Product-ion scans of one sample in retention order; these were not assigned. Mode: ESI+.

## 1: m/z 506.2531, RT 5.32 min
strong (>30%): 392.190 352.192 335.179
medium (5-30%): 489.219 488.257 409.205 393.186 374.091 353.211 336.164 295.119 238.164
weak (<5%): 375.174 181.071

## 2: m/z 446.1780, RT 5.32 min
strong (>30%): 428.132 418.217 299.107
medium (5-30%): 429.153 419.190 417.165 401.107 333.085 318.154 305.196 242.097 188.099
weak (<5%): 402.088 375.042 361.253 344.109 334.097 300.079

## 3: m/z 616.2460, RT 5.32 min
strong (>30%): 600.122 599.210 598.291 597.210 581.311 580.230 579.207 571.235 550.265 234.135
medium (5-30%): 606.490 587.367 573.141 572.215 562.394 561.180 551.311 549.211 528.257 518.296 503.202 502.171 501.234 491.170 472.016 437.234 428.319 348.104

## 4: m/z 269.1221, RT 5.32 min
strong (>30%): 251.133 155.072 115.120
medium (5-30%): 252.093 212.074 182.138 127.136
weak (<5%): 172.095

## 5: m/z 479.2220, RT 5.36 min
strong (>30%): 461.205 452.166 451.270
medium (5-30%): 462.194 460.390 434.252 422.209 408.272 406.194 393.223 392.213 382.185 380.210 337.152 311.203 283.148 280.104 254.085 226.172
weak (<5%): 435.234 255.193 212.116 168.976

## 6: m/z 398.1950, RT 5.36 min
strong (>30%): 283.144
medium (5-30%): 380.138 283.969 255.158 226.149
weak (<5%): 244.081 173.144

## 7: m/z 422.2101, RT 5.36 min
strong (>30%): 394.216
medium (5-30%): 404.165 395.246 335.235 325.121 280.157 254.095 250.150 226.138
weak (<5%): 405.179 377.146 361.109 351.048 169.047

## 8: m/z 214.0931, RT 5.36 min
strong (>30%): 186.087 185.116 172.058 149.075 81.031
medium (5-30%): 198.044 197.036 196.067 187.111 184.099 173.112 171.042 170.114 169.039 168.039 154.026 146.968 146.025 144.076 133.078
weak (<5%): 95.030 82.079

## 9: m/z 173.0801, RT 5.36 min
strong (>30%): 144.082 130.063
medium (5-30%): 158.082 145.073 131.051

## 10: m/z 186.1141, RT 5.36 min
strong (>30%): 169.040 168.066 158.088 144.036 80.972
medium (5-30%): 182.041 171.001 169.964 159.103 157.064 145.001 143.074 141.986 140.999 140.128 139.127 106.085 80.019 71.907

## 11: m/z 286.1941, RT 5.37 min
strong (>30%): 211.143 183.152
medium (5-30%): 212.107 189.139

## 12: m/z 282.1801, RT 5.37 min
strong (>30%): 237.113
medium (5-30%): 265.046 254.137 238.079 183.102

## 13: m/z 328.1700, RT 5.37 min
strong (>30%): 209.123 125.110
medium (5-30%): 311.121 310.138 309.158 301.141 300.164 299.243 283.198 267.075 237.096 214.012 210.086 195.139 181.120
weak (<5%): 286.061 282.212 207.216 152.959

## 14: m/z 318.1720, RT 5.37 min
strong (>30%): 290.164 209.149
medium (5-30%): 300.157 291.167 176.124
weak (<5%): 301.088 210.133 193.162 175.146

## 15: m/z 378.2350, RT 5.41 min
strong (>30%): 360.100 350.183 264.196 236.139
medium (5-30%): 361.093 359.026 351.221 349.252 342.050 336.162 333.122 332.112 331.180 322.085 321.202 316.150 307.251 293.177 267.185 265.213 252.154 251.189 250.139 247.949 239.086 238.158 179.073 129.065

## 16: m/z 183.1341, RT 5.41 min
strong (>30%): 155.103 138.123
medium (5-30%): 166.123 156.042 140.075 127.058 72.057 69.920
weak (<5%): 165.160 122.100

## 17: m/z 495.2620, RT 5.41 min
strong (>30%): 477.275 467.260
medium (5-30%): 478.289 468.247 450.242 382.143 353.248 299.192 254.082

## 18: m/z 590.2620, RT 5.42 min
strong (>30%): 581.900 573.222 572.235 571.141 562.212 554.138 553.179 524.308 523.260 459.160
medium (5-30%): 567.291 563.378 555.202 545.244 542.141 536.170 525.246 514.134 478.244 475.224 474.209 464.107 460.115 446.156 428.029 421.251 380.166 349.190

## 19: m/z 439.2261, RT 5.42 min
strong (>30%): 325.168
medium (5-30%): 421.208 352.093 326.178 297.190 255.041 254.155 243.100 225.226 197.183 186.155 169.051

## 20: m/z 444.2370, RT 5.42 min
strong (>30%): 427.183 426.198 416.220 399.177 325.162 265.022 235.063
medium (5-30%): 429.120 428.086 425.131 417.185 415.063 409.110 408.152 401.153 400.217 398.139 397.257 378.246 375.150 373.156 332.125 326.121 316.045 300.169 297.156 283.137 276.158

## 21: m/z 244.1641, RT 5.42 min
strong (>30%): 155.049 127.117
medium (5-30%): 227.174 226.161 187.013 155.989

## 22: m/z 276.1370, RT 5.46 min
strong (>30%): 219.061
medium (5-30%): 233.105 231.110 219.988 191.170 120.042

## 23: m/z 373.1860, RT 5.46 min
strong (>30%): 254.078
medium (5-30%): 356.119 355.109 354.145 345.179 325.202 255.060
weak (<5%): 326.182 324.195

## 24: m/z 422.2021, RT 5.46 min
strong (>30%): 404.097 394.191 365.146
medium (5-30%): 405.103 403.119 395.172 393.298 375.105 366.072 361.124 357.148 338.123 337.181 309.127 307.138 254.298 250.074
weak (<5%): 387.184 377.302 374.161

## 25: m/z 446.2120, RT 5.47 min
strong (>30%): 418.208
medium (5-30%): 428.188 419.216 242.115 188.120
weak (<5%): 299.122

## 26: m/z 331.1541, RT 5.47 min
strong (>30%): 242.147 171.055
medium (5-30%): 313.179 285.118 260.090 243.125 218.083 214.105 172.025 161.077 143.067
weak (<5%): 129.093

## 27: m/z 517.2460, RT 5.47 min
strong (>30%): 499.211 489.210
medium (5-30%): 500.251 498.272 490.188 481.204 473.248 472.228 471.174 451.118 446.186 403.110 402.072 375.177 372.974 370.152 313.142 242.170 188.086
weak (<5%): 480.135 452.050 415.156

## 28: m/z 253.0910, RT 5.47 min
strong (>30%): 225.091 195.063
medium (5-30%): 237.073 235.099 226.063 224.140 213.105 207.060 196.028 168.053 167.046
weak (<5%): 238.061 185.071

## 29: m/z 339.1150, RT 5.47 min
strong (>30%): 322.149 321.092 320.106 311.115 310.207 296.159 295.169 292.134 291.156 250.007 249.106 211.104 195.106
medium (5-30%): 309.113 307.952 303.292 294.166 279.141 278.136 267.036 265.091 263.037 251.059 226.157 225.083 221.220 208.114 207.231

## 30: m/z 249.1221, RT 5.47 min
strong (>30%): 234.074 225.138 223.194 222.159 221.159 206.083
medium (5-30%): 247.111 245.023 244.107 241.206 237.783 236.138 235.214 231.024 224.218 220.005 213.000 209.056 208.159 202.944 195.210 186.124 173.943 167.038 139.041
weak (<5%): 181.174 167.883

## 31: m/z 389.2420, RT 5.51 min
strong (>30%): 371.203 323.165
medium (5-30%): 372.187 353.230 324.146 245.168

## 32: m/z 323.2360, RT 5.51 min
strong (>30%): 277.183 210.111 164.144
medium (5-30%): 278.110 211.132 165.100 96.032

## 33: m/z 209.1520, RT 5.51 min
strong (>30%): 191.129
medium (5-30%): 192.136 173.077 165.106 163.121 161.097 149.155

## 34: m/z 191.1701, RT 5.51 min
strong (>30%): 173.063 163.146
medium (5-30%): 164.117 161.120 149.118 148.073
weak (<5%): 174.025 147.115 135.148

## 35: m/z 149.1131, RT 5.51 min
strong (>30%): 134.072 133.144
medium (5-30%): 145.076 122.125 121.027 95.033

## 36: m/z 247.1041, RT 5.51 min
strong (>30%): 230.077 229.118
medium (5-30%): 202.094 201.112 144.114

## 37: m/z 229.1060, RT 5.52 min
strong (>30%): 183.052 168.055 156.030
medium (5-30%): 212.139 202.083 185.069 184.093 170.078 157.010 144.120
weak (<5%): 168.949

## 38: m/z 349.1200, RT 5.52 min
strong (>30%): 332.084 331.119 229.096 202.077
medium (5-30%): 333.058 330.127 321.186 317.093 314.142 313.147 303.048 301.138 296.016 276.104 271.079 258.079 230.153 212.083 203.054 184.051 173.064 170.105 156.110 130.089
weak (<5%): 320.175 304.024 290.062 188.067

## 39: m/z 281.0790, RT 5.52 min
strong (>30%): 253.076
medium (5-30%): 254.092 225.158

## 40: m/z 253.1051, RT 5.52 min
strong (>30%): 225.131
medium (5-30%): 235.087 226.077 207.100

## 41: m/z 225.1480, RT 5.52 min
strong (>30%): 182.124 181.115
medium (5-30%): 207.924 207.084 183.138

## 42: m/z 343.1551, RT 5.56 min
strong (>30%): 189.122 155.075
medium (5-30%): 268.078 127.052

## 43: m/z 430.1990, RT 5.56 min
strong (>30%): 402.200
medium (5-30%): 413.149 412.228 403.242 385.176 283.115 172.089
weak (<5%): 302.079

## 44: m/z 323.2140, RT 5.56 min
strong (>30%): 277.156 210.130 164.170
medium (5-30%): 278.143 211.098 165.141 96.032

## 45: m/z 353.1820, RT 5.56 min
strong (>30%): 335.197 323.200 305.206
medium (5-30%): 336.198 334.108 325.226 324.186 308.177 307.176 306.188 289.015 158.070
weak (<5%): 326.151 282.130

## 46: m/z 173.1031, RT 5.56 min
strong (>30%): 116.113
medium (5-30%): 155.047 127.127

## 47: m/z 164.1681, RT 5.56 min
strong (>30%): 96.020
medium (5-30%): 147.058 136.136 135.137 117.070 108.073 80.975
weak (<5%): 122.094

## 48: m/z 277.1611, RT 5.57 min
strong (>30%): 164.117 141.041
medium (5-30%): 259.057 165.039 141.999 113.128

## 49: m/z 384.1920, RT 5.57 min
strong (>30%): 356.199 285.169
medium (5-30%): 366.197 357.166 339.186

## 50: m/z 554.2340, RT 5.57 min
strong (>30%): 537.243 536.260 535.218 518.214 488.239 465.073
medium (5-30%): 527.355 525.123 524.096 520.433 519.329 517.334 510.245 508.220 500.245 496.127 458.155 447.285 440.193 439.101 411.113 394.103 392.030 385.026 383.472 382.084 363.132 316.144

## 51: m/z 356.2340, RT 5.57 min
strong (>30%): 339.203 282.133
medium (5-30%): 340.093 338.247 285.155 257.154 211.107 183.168 174.199
weak (<5%): 311.283 283.034 212.128 200.175 126.089

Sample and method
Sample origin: Trichophyton erinacei
Instrument: Orbitrap Fusion
Sample: extract: HP-20 resin, acetone eluate; strain: IMI 101051; material: culture broth extract; medium: Sabouraud dextrose broth
Dataset: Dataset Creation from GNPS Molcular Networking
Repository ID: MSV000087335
